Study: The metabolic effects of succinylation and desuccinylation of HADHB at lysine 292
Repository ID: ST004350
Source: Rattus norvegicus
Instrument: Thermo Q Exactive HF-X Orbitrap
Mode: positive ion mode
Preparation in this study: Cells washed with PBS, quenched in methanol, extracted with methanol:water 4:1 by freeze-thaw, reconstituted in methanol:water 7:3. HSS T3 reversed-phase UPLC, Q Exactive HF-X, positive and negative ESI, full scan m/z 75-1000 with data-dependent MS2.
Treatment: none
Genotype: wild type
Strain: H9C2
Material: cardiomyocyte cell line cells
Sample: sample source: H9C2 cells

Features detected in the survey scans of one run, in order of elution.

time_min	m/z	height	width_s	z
8.74	111.0919	2.6e6	22	-
8.74	99.0919	1.2e6	18	-
8.75	768.5525	9.7e6	6	-
8.75	544.3399	7.0e6	2	-
8.75	280.9549	6.9e6	2	-
8.75	834.5934	5.7e6	2	-
8.75	730.5338	5.3e6	5	-
8.75	689.5605	5.0e6	7	-
8.75	429.2403	4.3e6	3	-
8.75	663.4519	4.1e6	4	-
8.75	748.5918	3.0e6	4	-
8.75	729.5875	2.9e6	7	-
8.75	770.5727	2.7e6	2	-
8.75	102.1281	2.4e6	6	-
8.75	721.5591	2.2e6	6	-
8.75	738.5422	2.2e6	8	-
8.76	237.9780	8.1e6	3	-
8.76	164.0666	8.0e6	3	-
8.76	184.0729	7.7e6	8	-
8.76	114.5586	5.7e6	3	-
8.76	776.5533	5.1e6	8	-
8.76	772.5869	4.6e6	6	1
8.76	205.0171	4.6e6	5	-
8.76	774.5376	4.5e6	6	1
8.76	144.9824	3.9e6	14	-
8.76	717.5904	3.6e6	6	-
8.76	371.1010	3.4e6	4	-
8.76	241.0256	3.2e6	3	-
8.76	766.5358	3.1e6	7	-
8.76	158.9728	3.1e6	5	-
8.76	465.3160	3.0e6	5	-
8.76	308.0908	2.9e6	6	-
8.76	454.2922	2.6e6	8	-
8.76	675.5412	2.5e6	4	-
8.76	550.3869	2.5e6	6	-
8.76	84.5077	2.2e6	6	-
8.76	796.5994	2.0e6	4	-
8.76	78.1734	2.0e6	6	-
8.76	433.3368	1.9e6	5	-
8.76	742.5323	1.9e6	8	-
8.76	84.5105	1.3e6	4	-
8.76	342.3098	1.3e6	4	-
8.78	746.5620	1.1e7	7	1
8.78	82.5377	1.0e7	3	-
8.78	99.5126	1.0e7	3	-
8.78	123.0410	1.0e7	3	-
8.78	731.6100	9.7e6	6	-
8.78	153.9929	9.5e6	6	-
8.78	123.0489	9.4e6	4	-
8.78	157.9883	9.2e6	4	-
8.78	133.0331	8.6e6	4	-
8.78	198.0166	8.3e6	3	-
8.78	718.5814	7.7e6	5	1
8.78	180.0448	7.2e6	5	-
8.78	183.0105	7.1e6	5	-
8.78	121.0235	6.9e6	3	-
8.78	207.0172	6.8e6	4	-
8.78	407.7547	6.7e6	6	-
8.78	154.0050	6.6e6	4	-
8.78	140.9857	6.0e6	4	-
8.78	480.3085	6.0e6	7	-
8.78	358.3682	6.0e6	6	-
8.78	102.5325	5.9e6	4	-
8.78	240.0274	5.7e6	5	-
8.78	157.9744	5.4e6	3	-
8.78	701.5536	4.9e6	6	-
8.78	82.0228	4.6e6	3	-
8.78	100.5105	4.2e6	2	-
8.78	103.0320	4.2e6	3	-
8.78	792.5600	4.1e6	5	1
8.78	344.2625	4.1e6	9	-
8.78	209.0124	3.6e6	3	-
8.78	399.2648	3.6e6	3	-
8.78	195.0311	3.6e6	3	-
8.78	504.3428	3.6e6	3	-
8.78	241.0501	3.4e6	5	-
8.78	310.1605	3.4e6	2	-
8.78	185.0216	3.3e6	4	-
8.78	777.5663	3.1e6	7	-
8.78	412.7771	3.1e6	3	-
8.78	278.9711	2.9e6	14	-
8.78	394.7474	2.9e6	5	-
8.78	237.9445	2.9e6	16	-
8.78	98.9617	2.9e6	5	-
8.78	143.9808	2.9e6	5	-
8.78	722.5065	2.8e6	7	-
8.78	413.7819	2.7e6	6	-
8.78	445.4076	2.6e6	5	-
8.78	154.9783	2.6e6	4	-
8.78	417.3414	2.5e6	4	-
8.78	310.6518	2.5e6	5	-
8.78	252.0193	2.3e6	18	-
8.78	289.1390	2.1e6	10	-
8.78	159.9703	2.1e6	6	-
8.78	811.6778	2.0e6	6	-
8.78	195.0207	2.0e6	7	-
8.78	146.9805	2.0e6	6	-
8.78	392.7841	1.9e6	4	-
8.78	428.3739	1.8e6	5	-
8.78	775.5349	1.7e6	4	-
8.78	270.2794	1.7e6	6	-
8.78	242.0232	1.6e6	6	-
8.78	494.3237	1.4e6	9	-
8.78	520.3377	1.4e6	6	-
8.78	351.3232	1.4e6	5	-
8.78	106.0500	1.3e6	8	-
8.78	78.1757	1.2e6	5	-
8.79	706.5319	9.9e6	7	1
8.79	748.5263	8.2e6	7	1
8.79	242.2840	6.0e6	6	-
8.79	478.3290	6.0e6	5	-
8.79	572.2994	5.9e6	6	-
8.79	720.5424	5.0e6	8	-
8.79	778.5700	4.5e6	8	-
8.79	702.5518	4.4e6	6	-
8.79	270.3144	4.4e6	5	-
8.79	496.3410	4.4e6	5	1
8.79	115.9646	4.2e6	5	-
8.79	137.5297	4.1e6	20	-
8.79	391.7769	3.9e6	5	-
8.79	420.7625	3.0e6	7	-
8.79	358.2775	3.0e6	7	-
8.79	774.6037	3.0e6	7	-
8.79	385.7529	2.6e6	4	-
8.79	284.2953	2.5e6	7	-
8.79	704.5247	2.5e6	6	-
8.79	506.3612	2.5e6	4	-
8.79	160.9840	2.4e6	5	-
8.79	92.5038	2.2e6	5	-
8.79	781.5618	2.1e6	4	-
8.79	217.9794	1.7e6	7	-
8.79	770.5613	1.7e6	4	-
8.79	400.3428	1.6e6	4	-
8.79	289.6415	1.6e6	5	-
8.79	95.0608	1.5e6	15	-
8.79	109.0184	1.4e6	6	-
8.79	496.2703	1.3e6	7	-
8.79	759.6341	1.3e6	5	-
8.80	137.0460	5.2e6	15	-
8.80	115.0868	2.3e6	17	-
8.80	118.0653	1.9e6	54	-
8.80	790.6234	1.5e6	5	-
8.80	97.5343	1.4e6	6	-
8.80	733.6209	1.2e6	5	-
8.80	274.2745	1.1e6	7	-
8.80	96.9223	1.1e6	7	-
8.81	84.0448	7.1e6	53	-
8.81	146.1655	6.2e6	10	-
8.81	115.0159	4.0e6	8	-
8.81	120.0808	2.8e6	18	-
8.81	150.0050	2.2e6	4	-
8.81	343.2869	1.6e6	6	-
8.81	481.3132	1.6e6	9	-
8.81	153.0771	1.4e6	6	-
8.81	571.2867	1.4e6	5	-
8.83	369.3518	8.2e6	35	1
8.83	166.0862	4.8e6	21	-
8.83	208.9910	2.9e6	13	-
8.83	116.0152	2.5e6	10	-
8.83	148.0601	1.8e6	11	-
8.84	204.9951	7.3e6	16	-
8.84	348.0705	1.6e6	18	-
8.84	102.5094	1.3e6	13	-
8.85	84.0812	7.8e6	8	-
8.85	206.9916	3.5e6	18	-
8.85	338.3422	2.5e6	19	-
8.85	149.5055	1.9e6	19	-
8.85	137.0373	1.5e6	25	-
8.86	227.1257	3.3e6	29	-
8.86	202.9700	1.1e6	4	-
8.88	80.0501	9.2e6	47	-
8.88	110.0062	8.9e5	8	-
8.89	150.5054	3.6e6	10	-
8.89	112.1124	2.6e6	52	-
8.89	307.5103	1.3e6	9	-
8.89	205.0861	1.0e6	6	-
8.90	140.0110	8.7e6	41	-
8.90	591.9812	3.8e6	22	-
8.91	165.9829	4.9e6	30	-
8.91	110.0109	3.4e6	6	-
8.91	188.0491	2.0e6	27	-
8.91	130.1593	1.4e6	8	-
8.91	99.0445	1.1e6	7	-
8.91	136.1123	1.0e6	5	-
8.93	147.0307	4.1e6	32	-
8.94	213.9827	7.8e6	26	-
8.94	130.4922	6.6e6	47	-
8.94	296.9260	5.5e6	24	-
8.95	835.3067	2.9e6	8	-
8.95	218.9845	2.3e6	40	-
8.95	83.0635	1.8e6	12	-
8.95	519.1357	1.1e6	10	-
8.95	549.9665	1.1e6	9	-
8.95	106.0501	1.0e6	8	-
8.96	610.1787	2.1e6	8	-
8.98	193.0063	1.9e6	26	-
8.98	84.0581	1.4e6	31	-
8.99	236.9568	2.4e6	45	-
8.99	537.1658	1.3e6	9	-
8.99	118.0917	1.0e6	7	-
9.00	102.1153	3.2e6	16	-
9.00	77.9993	2.9e6	27	-
9.00	138.9968	1.4e6	16	-
9.00	277.9710	1.2e6	32	-
9.01	169.9772	8.2e6	41	-
9.01	150.0564	3.4e6	18	-
9.01	194.0217	1.7e6	19	-
9.03	225.0311	9.7e5	5	-
9.04	199.9754	2.2e6	22	-
9.04	357.9313	1.2e6	25	-
9.05	172.9564	8.0e6	42	-
9.05	329.9352	2.2e6	32	-
9.05	241.0019	1.3e6	18	-
9.05	251.0003	1.3e6	7	-
9.05	99.0104	1.0e6	16	-
9.05	142.0262	8.7e5	5	-
9.06	138.4952	6.8e6	23	-
9.06	110.0292	5.5e6	23	-
9.06	370.9624	3.3e6	26	-
9.06	119.5232	3.1e6	23	-
9.06	364.4799	2.9e6	13	-
9.06	332.9340	2.0e6	26	-
9.06	755.6604	1.8e6	4	-
9.06	126.5347	1.4e6	24	-
9.06	95.0608	1.1e6	10	-
9.08	88.5096	7.4e6	26	-
9.08	110.0370	1.3e6	9	-
9.08	239.1056	1.1e6	9	-
9.08	151.5068	1.1e6	8	-
9.08	160.0105	8.9e5	7	-
9.08	112.8959	8.5e5	7	-
9.09	238.0275	7.6e6	32	-
9.09	90.0090	6.9e6	20	-
9.09	146.0195	6.7e6	43	-
9.09	215.9812	2.7e6	30	-
9.09	610.1862	2.6e6	29	-
9.09	519.1357	1.3e6	5	-
9.09	186.1184	9.2e5	36	-
9.10	210.0090	4.3e6	51	-
9.10	86.0605	2.5e6	33	-
9.10	205.0565	1.1e6	22	-
9.10	440.0871	1.0e6	19	-
9.11	153.0110	8.1e6	44	-
9.11	116.5244	4.6e6	41	-
9.11	196.9798	1.9e6	13	-
9.11	85.0892	9.1e5	9	-
9.11	149.0594	8.6e5	40	-
9.13	145.0350	4.8e6	36	-
9.13	114.5256	3.9e6	33	-
9.13	119.0254	1.9e6	22	-
9.13	166.0222	1.7e6	6	-
9.13	122.0251	1.3e6	26	-
9.13	612.1816	1.1e6	5	-
9.13	200.7658	9.2e5	8	-
9.13	330.0085	8.9e5	5	-
9.13	620.9329	8.8e5	4	-
9.14	105.5202	4.9e6	27	-
9.14	110.0122	4.8e6	16	-
9.14	334.8824	1.2e6	12	-
9.14	270.9334	1.2e6	21	-
9.14	160.9840	1.0e6	14	-
9.14	202.9946	8.5e5	4	-
9.15	99.0144	6.9e6	30	-
9.15	167.9983	4.2e6	50	-
9.15	181.9781	3.1e6	33	-
9.15	202.0158	2.1e6	29	-
9.15	208.0698	2.0e6	19	-
9.15	126.0219	1.2e6	38	-
9.15	167.9819	9.9e5	13	-
9.15	378.9581	8.4e5	14	-
9.16	206.0404	5.1e6	49	-
9.16	174.9534	3.3e6	26	-
9.16	89.0087	3.1e6	14	-
9.16	125.5297	3.0e6	26	-
9.16	141.0141	1.3e6	27	-
9.16	297.9265	9.9e5	11	-
9.16	90.0748	8.7e5	44	-
9.16	100.0399	8.2e5	10	-
9.18	215.0112	8.6e6	39	-
9.18	190.0497	2.8e6	59	-
9.18	232.9613	1.6e6	25	-
9.18	197.0213	1.5e6	4	-
9.18	684.1982	1.3e6	44	-
9.18	247.9651	1.1e6	32	-
9.18	201.9856	9.6e5	26	-
9.18	168.1235	9.5e5	5	-
9.18	102.0301	9.1e5	7	-
9.18	239.0300	8.8e5	18	-
9.18	111.0918	7.8e5	7	-
9.19	97.5147	7.0e6	33	-
9.19	294.9774	2.1e6	33	-
9.19	128.1074	7.8e5	7	-
9.20	84.0812	9.0e6	26	-
9.20	137.9879	1.7e6	39	-
9.20	238.9526	1.1e6	19	-
9.21	187.0166	2.0e6	30	-
9.21	233.9599	9.2e5	20	-
9.21	348.0701	8.6e5	10	-
9.21	129.5430	7.5e5	13	-
9.23	90.0089	4.7e6	18	-
9.23	143.0398	2.2e6	31	-
9.23	185.0501	2.0e6	23	-
9.23	252.9669	1.4e6	26	-
9.23	132.0771	9.2e5	11	-
9.24	111.5226	4.7e6	46	-
9.24	139.4969	2.8e6	44	-
9.24	110.0332	1.3e6	14	-
9.24	352.3054	1.1e6	14	-
9.24	142.0262	9.9e5	29	-
9.24	149.0162	9.3e5	7	-
9.25	196.9798	1.8e6	29	-
9.25	239.0113	1.1e6	41	-
9.25	96.9614	9.8e5	22	-
9.25	281.0219	8.3e5	4	-
9.28	112.0227	8.3e5	13	-
9.29	75.0640	5.9e6	34	-
9.29	110.0296	3.2e6	11	-
9.30	91.0277	9.1e5	11	-
9.31	227.0599	3.0e6	32	-
9.33	86.0604	2.9e6	5	-
9.33	202.9945	8.2e5	8	-
9.34	84.0812	9.2e6	5	-
9.34	253.9630	1.0e6	29	-
9.34	95.0688	9.5e5	20	-
9.35	519.1357	1.5e6	12	-
9.36	163.0470	8.9e5	26	-
9.38	238.9526	7.6e5	23	-
9.39	165.9943	3.0e6	32	-
9.39	292.2341	8.5e5	11	-
9.39	97.5342	8.2e5	20	-
9.40	102.5359	3.5e6	11	-
9.40	115.5221	2.8e6	22	-
9.41	519.1421	1.6e6	6	-
9.41	85.0765	1.4e6	14	-
9.41	132.5365	9.0e5	31	-
9.43	136.9403	9.6e5	20	-
9.45	140.5226	1.1e6	22	-
9.49	84.0812	1.0e7	9	-
9.49	610.1856	2.0e6	35	-
9.49	75.0574	8.2e5	35	-
9.49	88.0479	7.5e5	8	-
9.53	172.1697	9.8e5	15	-
9.53	155.9679	8.0e5	26	-
9.59	80.0500	9.1e6	12	-
9.59	685.1983	8.5e5	11	-
9.62	84.0812	1.1e7	9	-
9.70	115.0173	1.0e6	9	-
9.72	84.0448	5.9e6	6	-
9.72	85.0766	3.2e6	3	-
9.72	101.0713	1.5e6	4	-
9.72	115.0504	7.6e5	5	-
9.73	197.0223	1.4e6	11	-
9.82	80.0500	7.9e6	8	-
9.92	85.0766	8.4e6	3	-
9.92	101.0711	4.6e6	5	-
9.92	115.0504	1.6e6	5	-
9.92	75.0568	1.5e6	7	-
